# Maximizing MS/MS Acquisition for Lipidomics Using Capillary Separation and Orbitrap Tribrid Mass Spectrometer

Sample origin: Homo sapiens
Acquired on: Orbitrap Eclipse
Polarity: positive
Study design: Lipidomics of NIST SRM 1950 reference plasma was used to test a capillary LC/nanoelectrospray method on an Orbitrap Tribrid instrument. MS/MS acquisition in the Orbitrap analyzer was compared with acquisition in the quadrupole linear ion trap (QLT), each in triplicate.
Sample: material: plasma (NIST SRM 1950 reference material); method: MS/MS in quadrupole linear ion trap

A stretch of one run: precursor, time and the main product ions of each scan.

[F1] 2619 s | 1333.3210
- > 25 %: 369.3360	673.6401	674.6880	681.7250
- ≤ 25 %: 92.9701	108.9910	135.0220	147.0861	161.0580	229.1410	233.2160	243.0630	305.3210	355.1380	504.9900	544.9970	585.8251	588.9740	665.9641	680.7761	796.1860	833.2100

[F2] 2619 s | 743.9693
- > 25 %: 454.8281	496.9311	511.8370	539.0311	620.9430
- ≤ 25 %: 184.0950	356.6771	385.0190	412.9530	426.8770	427.3340	427.6970	428.0150	469.4800	469.8311	484.4960	510.9780	525.9230	543.7710	578.3580	578.8660	701.7681

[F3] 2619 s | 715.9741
- > 25 %: 356.6760	384.7480	399.7780	426.8080	441.7860	468.9500	483.8820	510.9700	514.8400	542.9650	578.8970	606.0261
- ≤ 25 %: 400.7961	425.8460	472.8110	521.8030	536.8331	563.7720	564.1870	564.8530	591.9410	715.9840

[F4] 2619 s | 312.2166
- > 25 %: 56.9301	72.9390	121.0441	148.9870	164.9770	221.0680	222.0760	225.9890	239.0331	240.1380	249.1770	267.2000
- ≤ 25 %: 90.9761	97.1321	108.9690	147.1680	151.0830	152.9870	193.1280	225.0070	231.2201	239.7830

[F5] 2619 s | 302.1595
- > 25 %: 99.0820
- ≤ 25 %: 54.9501	57.0110	71.0280	81.0930	93.0911	102.0941	109.1400	111.0501	123.0720	141.0330	162.0661	202.1440	213.1301

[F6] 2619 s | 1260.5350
- > 25 %: 496.8221	512.9720	513.8181	540.9610	620.8860	621.9041	622.9321
- ≤ 25 %: 146.8820	414.6650	430.6940	451.0041	456.1560	484.9290	485.6730	498.7671	511.9880	538.9020	539.8251	576.0320	622.3600	625.0470	650.1140

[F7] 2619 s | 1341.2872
- > 25 %: 680.9531	681.6650	682.7870	683.6550
- ≤ 25 %: 147.0510	163.0600	312.1190	436.9810	490.9030	531.1330	577.5250	680.3840	681.3571	684.9681	704.8881	731.9430	746.4750	821.8940	905.6170	932.6930	996.3400	1160.3320

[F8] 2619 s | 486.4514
- > 25 %: 59.9981
- ≤ 25 %: 58.9350	80.9111	88.1031	99.0390	101.1380	157.0850	161.0981	199.1471	202.1911	225.1041	232.0630	373.2041	373.8000	379.1170	401.1901	404.8481	415.3191	430.1891	430.7460	444.8440	450.1521

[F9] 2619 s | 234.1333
- > 25 %: 111.1350	155.0150	173.1250	217.0961	234.1360
- ≤ 25 %: 55.0240	57.0381	68.9401	71.0110	82.9781	93.0900	95.0840	96.1070	101.0350	107.0480	121.0940	122.1050	129.0740	135.1501	178.0371	199.1000	216.1670

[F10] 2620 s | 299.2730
- > 25 %: 54.9010	69.0321	71.0981	81.0301	83.0460	105.1131	107.1250	109.1251	120.9970	123.1350	131.1330	133.0701	135.0710	145.1051	147.0341	159.0401	161.0470	173.0361	187.0910	215.1061	229.1271	281.0290

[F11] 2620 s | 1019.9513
- > 25 %: 135.0871	147.1360	369.4141
- ≤ 25 %: 80.9680	95.0301	97.0220	111.0760	119.1511	121.0540	149.1280	161.0620	175.1271	188.9660	201.1741	203.2481	215.0990	233.1881	243.0711	247.1751	259.2451	287.2970	733.7600

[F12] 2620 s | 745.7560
- > 25 %: 88.0861	184.0880
- ≤ 25 %: 86.1181	185.0370	313.3170	456.8820	471.6860	498.8740	513.7310	514.1910	540.8201	604.5600	621.4091	621.8210	622.9061	727.7870

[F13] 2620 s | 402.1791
- > 25 %: 99.0571	99.9910	171.1201	222.1530	225.0560	226.0251	239.0280	240.0681	296.1390	300.0990
- ≤ 25 %: 72.9740	91.0540	129.0000	148.9380	150.0231	156.9460	166.9500	168.0610	185.0660	221.2401	295.0570	314.0780

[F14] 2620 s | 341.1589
- > 25 %: 56.9691	73.0230	91.0910	99.0840	325.0310
- ≤ 25 %: 54.8951	66.9591	69.0611	70.9891	74.9410	80.9730	83.0511	85.0930	95.0880	109.0600	118.9880	123.0090	133.0120	147.0141	159.0120	285.2110	299.1210

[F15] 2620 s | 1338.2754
- > 25 %: 311.3291	369.3061	679.7210	680.5471	680.9280
- ≤ 25 %: 95.0780	162.1190	172.9390	202.9510	298.9450	311.7430	312.9021	371.3250	371.7570	385.2010	435.2951	489.9750	579.9090	609.9930	678.0301	786.8990	915.2130

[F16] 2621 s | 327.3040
- > 25 %: 56.9110	98.9410	109.0520	233.1020
- ≤ 25 %: 69.0900	81.0130	92.9880	95.0480	105.0490	119.0371	121.0420	133.0830	135.1110	145.0260	152.9951	159.1230	173.0940	175.0920	187.1730	201.2330	215.2520	251.0300

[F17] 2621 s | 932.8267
- > 25 %: 100.0731	102.1071	110.9990	263.9890	315.3070	395.3160	603.4850	628.6150	632.6010	633.3480	655.9690	820.6790	854.3890
- ≤ 25 %: 122.8710	149.1810	292.3300	313.8961	385.2780	525.1860	605.6440	632.1430	914.8830

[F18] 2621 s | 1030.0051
- > 25 %: 95.1030	147.0780	161.1360	369.4271	370.4030	371.1610
- ≤ 25 %: 83.0060	96.0911	109.0440	119.0391	123.0671	135.0451	148.0561	149.1081	163.0610	175.0761	190.2341	203.0190	259.1530	369.1050	372.1180	512.9980

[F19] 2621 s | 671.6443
- > 25 %: 303.2150	370.3300	371.3850	372.4120
- ≤ 25 %: 95.0981	97.0071	135.1250	136.1801	149.1100	160.9440	162.1110	175.0590	176.0280	233.0771	243.2091	245.2011	258.2200	260.1490	289.2510	369.3860	371.0050	371.9910

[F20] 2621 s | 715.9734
- > 25 %: 384.7650	385.7981	426.7760	427.6840	469.9840	484.7640	511.9781	522.9150	564.9190	579.9670	606.9990
- ≤ 25 %: 358.0120	399.7780	428.0800	442.9400	443.7570	473.9011	515.7460	543.7761	565.6950	566.0710	592.9000

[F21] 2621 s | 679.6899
- > 25 %: 311.3151	370.3061	371.3470	372.2720	429.7850	471.9050	555.9700	661.5090
- ≤ 25 %: 95.1200	110.1231	147.0580	161.1800	209.1890	369.3030	373.2980	401.8130	428.8360	435.3060	513.7480	514.2010	528.7880	555.1791

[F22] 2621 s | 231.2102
- > 25 %: 54.9060	56.9551	69.0110	83.0360	91.0770	94.9910	97.0011	104.9650	107.1110	109.1160	121.0421	133.0810	135.0500	147.0820	149.0900	161.0450	175.0460	185.0590	189.1781
- ≤ 25 %: 101.0010	123.0430	212.9731

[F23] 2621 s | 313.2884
- > 25 %: 54.9390	91.0331	92.0350	148.9920	149.9760	225.1391
- ≤ 25 %: 56.9761	79.0670	81.0280	82.9940	95.9950	99.0630	107.0910	109.0810	121.0260	146.0220	160.0260	173.0040	187.1340	188.1130	202.0790	226.0960

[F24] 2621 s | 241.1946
- > 25 %: 54.9650	56.9750	81.0580	83.1030	93.0520	95.0201	97.0440	104.9940	106.9970	114.1260	121.0700	125.1410	133.0530	144.9971	147.0800	159.0340	161.0250	181.0741	185.0400	205.2181	213.0131	223.0611

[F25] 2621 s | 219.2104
- > 25 %: 95.0461	140.9651
- ≤ 25 %: 56.9911	69.0380	77.0210	79.0070	81.0490	93.0620	105.0151	109.1100	121.0720	135.0721	149.0710	162.9970	177.0940

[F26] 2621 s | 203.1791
- > 25 %: 81.0490	95.0680	105.1060	107.0760	119.1131	121.1251	133.0600	147.0880	161.0591
- ≤ 25 %: 42.9040	67.0020	69.0730	79.0950	83.0861	91.0340	97.0220	129.0600	135.0710	143.0200	145.0440	175.1060	185.1230

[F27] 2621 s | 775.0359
- > 25 %: 314.2850	315.3470
- ≤ 25 %: 183.9700	202.1720	314.9590	356.0891	383.8840	425.8510	440.6980	466.8830	467.8530	482.8620	494.8460	509.9740	513.7220	541.8720	563.9140	577.9160	590.8030	604.9330	609.9150	714.8931

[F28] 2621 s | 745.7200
- > 25 %: 184.0741
- ≤ 25 %: 86.0900	89.0170	184.9641	498.8130	513.8100	541.0110	580.6960	604.6011	621.4310	621.9230	622.6710

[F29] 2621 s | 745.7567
- > 25 %: 88.1171	183.9641
- ≤ 25 %: 89.0000	184.8790	542.0090	605.6200

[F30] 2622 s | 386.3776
- > 25 %: 74.0170	149.0710	167.0661	221.1970	222.0571	225.0270	226.0181	240.1220	358.7150	369.3191	386.3800
- ≤ 25 %: 73.0080	91.0651	99.0470	121.1270	147.0951	228.0830	238.9270	239.2800	296.0441	299.8060	327.1120
